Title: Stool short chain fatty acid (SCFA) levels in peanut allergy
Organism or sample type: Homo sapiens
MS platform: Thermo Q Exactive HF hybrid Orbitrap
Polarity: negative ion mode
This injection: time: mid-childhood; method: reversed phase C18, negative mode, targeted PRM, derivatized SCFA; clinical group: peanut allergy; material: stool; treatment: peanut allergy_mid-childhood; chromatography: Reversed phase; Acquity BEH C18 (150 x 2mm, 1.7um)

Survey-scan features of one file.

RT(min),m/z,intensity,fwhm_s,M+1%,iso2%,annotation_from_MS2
9.97,391.1255,3.4e4,3,17,-,
9.97,374.1352,3.3e4,3,-,-,
9.97,265.1475,3.1e5,19,-,-,
9.97,229.1438,2.4e5,3,13,-,
9.97,251.1259,5.0e4,3,17,-,
9.97,299.1593,4.5e4,5,-,-,
9.98,345.1549,3.3e4,4,22,-,
9.98,329.1753,6.6e4,3,22,-,
10.00,266.1508,4.1e4,21,-,-,
10.01,299.1593,5.0e4,3,-,-,
10.02,188.9505,3.4e4,10,-,-,
10.05,297.2434,3.3e4,8,18,-,
10.06,210.0955,3.4e4,4,-,-,
10.06,382.1301,3.4e4,45,-,-,
10.07,365.1398,5.0e5,62,-,-,C17H26NaO5S-
10.07,355.1112,8.1e4,61,-,-,
10.08,443.0952,4.6e4,3,26,-,
10.09,433.1272,1.2e5,57,19,-,
10.09,328.1663,7.5e4,23,11,-,
10.09,305.1178,5.1e4,3,28,-,
10.09,297.1524,4.4e6,62,17,1,C16H25O3S-
10.09,355.1580,2.5e5,5,21,6,
10.09,351.1232,3.9e4,3,-,-,
10.09,200.0223,2.8e5,3,8,31,
10.09,427.1102,5.3e4,45,-,-,
10.10,164.0453,1.8e6,4,8,-,
10.10,210.0512,1.7e5,4,10,-,
10.11,366.1432,9.1e4,49,-,-,
10.11,299.1482,2.0e5,55,20,-,
10.12,264.0557,4.1e4,3,-,-,
10.13,379.0791,7.0e4,3,21,-,
10.13,297.0605,3.2e4,6,-,-,
10.15,325.1654,2.1e5,4,20,-,
10.19,255.1056,3.9e4,4,16,-,
10.19,325.1112,4.5e4,4,22,-,
10.21,206.0563,7.3e4,3,10,-,
10.22,331.1909,3.4e4,3,-,-,
10.23,313.1475,5.3e5,4,18,5,C16H25O4S-
10.23,355.1944,1.1e5,15,-,-,
10.24,381.1349,5.9e4,4,21,-,
10.24,338.1909,4.2e4,3,19,-,
10.27,216.9650,1.4e6,3,7,31,
10.30,213.1488,3.7e4,7,-,-,
10.31,357.1373,1.0e5,12,20,-,
10.31,299.1594,3.5e4,6,-,-,
10.32,329.1752,6.6e5,3,20,3,C20H25O4-
10.32,397.1626,3.4e5,3,23,3,
10.32,375.1808,2.8e5,3,22,3,
10.33,465.1500,1.0e5,3,25,-,
10.33,387.1341,3.9e4,3,30,26,
10.33,459.1334,3.8e4,3,28,-,
10.37,173.1172,3.5e4,6,-,-,
10.40,371.1892,4.5e4,4,19,-,
10.41,420.1673,6.8e4,2,25,-,
10.43,243.1596,5.4e4,3,15,-,
10.46,471.2415,4.0e4,3,23,-,
10.46,319.1547,3.5e4,3,22,16,
10.50,371.1892,4.4e4,4,-,-,
10.50,325.1477,4.1e5,8,18,5,
10.52,369.1371,5.0e4,8,-,-,
10.52,393.1350,4.5e4,8,23,-,
10.54,371.1060,4.1e4,4,20,36,
10.55,313.1475,2.5e6,4,18,5,
10.55,381.1349,2.7e5,4,19,4,
10.55,449.1223,6.4e4,4,23,-,
10.59,495.3169,4.5e4,13,30,-,
10.60,270.0881,3.3e4,3,-,-,
10.61,283.1005,8.6e5,4,-,-,
10.61,351.0879,8.8e4,4,20,-,
10.61,285.0963,3.8e4,4,-,-,
10.61,227.1282,3.4e4,3,-,-,
10.63,243.1596,3.4e4,4,-,-,
10.64,311.1319,9.3e4,14,19,7,
10.64,277.1838,5.0e4,23,-,-,
10.65,314.1470,8.1e4,3,-,-,
10.65,284.1037,5.2e5,4,14,-,
10.65,381.1310,1.4e5,3,23,-,
10.65,359.1495,1.0e5,3,22,-,
10.65,347.0991,7.6e4,3,22,-,
10.65,262.1192,5.1e4,3,15,-,
10.65,320.0802,4.9e4,3,21,39,
10.66,261.1883,3.2e4,3,-,-,
10.67,309.1703,1.3e5,4,19,-,
10.72,211.0967,7.5e4,5,11,-,
10.72,409.1661,5.5e4,16,-,-,
10.73,422.1830,5.3e4,3,25,-,
10.75,250.1192,1.5e5,3,14,-,
10.78,357.1737,1.2e5,5,21,8,
10.79,199.0755,8.0e4,3,16,-,
10.79,216.9650,1.0e5,3,8,37,
10.79,299.1593,3.6e4,4,-,-,
10.82,297.2428,3.6e4,2,-,-,
10.84,236.0670,1.2e5,3,12,-,
10.85,193.0860,4.2e4,4,16,-,
10.86,187.1329,4.4e4,4,-,-,
10.88,299.1593,7.6e4,8,-,-,
10.90,485.2174,6.0e4,3,34,-,
10.90,391.1758,1.0e5,3,21,-,
10.90,297.2423,4.3e4,5,-,-,
10.91,345.1701,1.9e5,3,21,-,
10.91,413.1577,5.7e4,3,23,-,
10.91,243.1596,2.4e5,3,14,-,
10.92,265.1417,5.1e4,3,18,-,
10.93,447.1338,6.1e4,3,26,-,
10.96,206.0562,3.1e5,3,11,-,
10.96,269.0524,3.7e4,3,-,-,
